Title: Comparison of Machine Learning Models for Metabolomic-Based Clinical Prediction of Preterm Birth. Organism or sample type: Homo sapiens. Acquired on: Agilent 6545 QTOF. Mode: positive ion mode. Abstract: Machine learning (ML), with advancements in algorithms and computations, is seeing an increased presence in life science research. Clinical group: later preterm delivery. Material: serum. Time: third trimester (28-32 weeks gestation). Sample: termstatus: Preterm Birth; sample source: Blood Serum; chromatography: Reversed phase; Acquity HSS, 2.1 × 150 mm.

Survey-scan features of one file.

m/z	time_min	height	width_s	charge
125.096	7.18	2.8e3	4	-
382.143	7.18	2.5e3	6	1
292.210	7.18	1.6e3	4	-
169.594	7.18	1.3e3	4	2
185.569	7.18	1.2e3	4	2
209.048	7.18	1.2e3	4	-
603.279	7.18	1.2e3	3	-
295.157	7.18	1.1e3	4	-
203.093	7.18	9.4e2	4	-
301.197	7.19	5.1e3	11	-
615.307	7.19	2.4e3	3	1
328.095	7.19	2.4e3	4	-
320.182	7.19	2.0e3	4	-
609.290	7.19	1.8e3	3	1
221.153	7.19	1.6e3	3	1
602.273	7.19	1.6e3	3	-
889.485	7.19	1.6e3	2	1
158.153	7.19	1.3e3	5	-
376.126	7.19	1.2e3	5	-
369.122	7.19	9.9e2	5	-
575.278	7.19	8.5e2	3	-
107.086	7.19	8.3e2	4	-
477.785	7.20	2.1e3	10	2
373.218	7.20	1.2e3	7	-
499.798	7.20	1.9e3	9	-
474.806	7.20	1.3e3	10	-
321.165	7.20	1.1e3	14	-
455.773	7.21	2.3e3	10	-
626.351	7.22	1.0e3	4	1
518.832	7.22	8.4e2	7	-
477.285	7.22	4.8e3	9	-
499.297	7.22	3.8e3	10	1
466.311	7.22	1.9e3	4	1
496.819	7.22	1.2e3	9	2
488.300	7.23	2.0e3	4	1
353.192	7.23	1.4e3	5	1
543.824	7.23	1.3e3	9	2
521.311	7.23	3.1e3	9	2
181.085	7.23	2.3e3	4	-
223.096	7.23	2.3e3	3	1
565.337	7.23	1.5e3	9	-
350.221	7.23	1.4e3	4	-
313.159	7.23	1.0e3	4	-
391.208	7.24	1.1e3	4	-
637.374	7.24	8.3e2	12	-
267.155	7.25	8.4e2	13	-
543.323	7.25	2.1e3	9	-
375.220	7.25	1.4e3	3	2
531.282	7.25	1.4e3	3	1
565.838	7.25	9.2e2	9	2
131.001	7.26	5.7e3	5	-
339.176	7.26	4.8e3	4	1
309.166	7.26	4.0e3	4	1
233.114	7.26	1.2e3	5	-
347.207	7.26	6.2e3	2	2
241.140	7.26	4.7e3	4	1
172.027	7.26	3.0e3	4	-
188.000	7.26	1.9e3	4	-
521.261	7.26	1.7e3	3	1
313.096	7.26	1.6e3	4	1
490.220	7.26	1.1e3	3	1
230.143	7.26	8.7e2	4	2
246.119	7.26	8.5e2	3	-
681.400	7.26	8.3e2	11	-
219.159	7.27	5.5e3	4	1
127.112	7.27	4.8e3	4	1
320.100	7.27	3.8e3	4	1
57.069	7.27	1.9e3	5	-
150.071	7.27	1.7e3	5	-
170.083	7.27	1.2e3	5	-
217.120	7.27	8.1e2	5	-
255.113	7.27	1.5e3	3	-
265.140	7.27	1.5e3	31	-
587.348	7.27	1.1e3	8	2
308.211	7.28	1.3e3	4	1
109.101	7.28	1.3e3	5	-
208.169	7.28	1.6e3	3	-
499.250	7.29	4.9e3	4	1
265.176	7.30	4.9e3	7	1
384.294	7.30	1.1e3	9	-
462.762	7.30	7.9e2	9	-
440.247	7.31	1.5e3	11	-
428.320	7.31	1.1e3	11	-
418.234	7.31	1.7e3	10	-
295.069	7.31	8.1e2	4	-
247.130	7.32	3.8e3	4	1
462.260	7.32	1.4e3	9	1
506.287	7.32	1.1e3	9	2
128.951	7.32	1.9e3	93	-
478.305	7.32	1.3e3	10	-
91.504	7.32	1.1e3	13	-
528.300	7.32	8.1e2	8	2
484.274	7.33	1.2e3	9	-
472.346	7.33	8.3e2	11	-
477.301	7.34	5.5e3	11	-
186.956	7.34	1.1e3	73	-
147.030	7.35	1.1e3	8	-
337.197	7.36	1.1e3	6	1
193.120	7.36	1.1e3	6	-
105.033	7.36	8.3e2	4	-
163.075	7.36	2.8e3	4	1
296.255	7.36	2.6e3	3	1
355.210	7.36	1.3e3	4	-
159.554	7.36	9.1e2	3	-
390.251	7.37	3.0e3	9	1
239.127	7.37	2.8e3	4	-
249.109	7.37	1.1e3	5	-
90.507	7.37	3.0e3	14	-
69.994	7.37	2.0e3	10	-
210.079	7.37	1.5e3	3	-
391.208	7.37	1.5e3	4	-
243.054	7.37	1.3e3	3	-
237.146	7.37	9.0e2	5	-
311.182	7.38	3.2e3	4	1
271.049	7.38	1.8e3	3	-
216.097	7.38	1.8e3	3	1
565.353	7.38	1.6e3	10	1
169.053	7.38	1.6e3	3	-
355.143	7.38	1.5e3	2	-
199.180	7.38	1.4e3	4	-
221.162	7.38	1.3e3	3	-
206.088	7.38	1.1e3	3	-
365.192	7.39	8.2e2	11	-
332.182	7.40	2.7e3	4	1
230.247	7.40	2.5e3	3	1
278.171	7.40	2.3e3	4	-
156.138	7.40	1.4e3	3	-
402.169	7.40	1.0e3	2	-
387.204	7.41	8.7e2	2	-
306.167	7.41	8.6e2	4	-
172.028	7.41	4.2e3	8	-
309.128	7.41	4.1e3	6	-
150.071	7.41	4.1e3	9	-
563.244	7.41	2.2e3	4	1
300.242	7.41	2.1e3	3	1
170.083	7.41	2.1e3	9	2
263.123	7.42	3.2e3	8	-
57.069	7.42	3.1e3	8	-
352.237	7.42	1.2e3	4	1
397.182	7.42	8.7e2	6	1
288.288	7.42	8.5e2	9	-
609.378	7.42	8.3e2	12	-
129.057	7.42	1.3e3	8	-
364.117	7.42	1.0e3	6	-
237.109	7.42	8.9e2	8	-
401.219	7.42	8.4e2	5	1
183.069	7.43	2.6e3	4	-
248.117	7.43	2.3e3	4	2
366.181	7.43	1.6e3	5	-
461.268	7.43	6.4e3	3	-
339.219	7.43	5.3e3	4	2
459.291	7.43	5.1e3	4	-
349.204	7.43	4.5e3	4	2
371.097	7.43	4.3e3	5	1
230.143	7.43	3.9e3	4	2
190.001	7.43	2.5e3	5	-
367.171	7.43	1.9e3	7	1
365.124	7.43	1.9e3	4	1
356.194	7.43	1.8e3	4	2
223.048	7.43	1.2e3	4	-
357.192	7.43	1.1e3	5	2
191.996	7.43	8.9e2	5	-
393.079	7.43	7.9e2	5	-
247.119	7.44	4.6e3	4	2
481.273	7.44	3.7e3	4	1
240.129	7.44	3.4e3	5	2
107.967	7.44	2.8e3	5	-
388.088	7.44	2.5e3	4	1
355.194	7.44	2.2e3	4	2
349.156	7.44	1.9e3	5	-
325.092	7.44	1.9e3	5	-
475.256	7.44	1.9e3	4	1
257.106	7.44	1.7e3	5	-
512.202	7.44	1.6e3	4	-
373.663	7.44	1.4e3	5	2
482.739	7.44	1.3e3	4	2
243.941	7.44	1.3e3	4	-
405.077	7.44	1.3e3	7	-
456.282	7.44	1.2e3	4	2
226.951	7.44	1.1e3	7	-
488.225	7.44	1.0e3	4	1
259.135	7.44	8.2e2	3	-
188.000	7.44	3.7e3	6	-
109.101	7.44	2.0e3	8	-
319.082	7.44	1.9e3	6	-
589.248	7.44	8.5e2	4	-
350.216	7.44	8.3e2	2	-
276.156	7.45	3.0e3	4	-
369.188	7.45	1.5e3	6	-
321.083	7.45	1.0e3	5	-
460.298	7.45	9.4e2	12	-
381.185	7.45	8.5e2	5	-
251.124	7.46	3.7e3	8	-
469.238	7.46	8.7e2	4	-
290.268	7.46	2.3e3	4	1
313.096	7.47	1.2e3	8	-
245.115	7.47	2.3e3	4	-
343.206	7.47	1.4e3	7	1
207.135	7.48	5.3e3	4	1
364.248	7.48	2.0e3	3	1
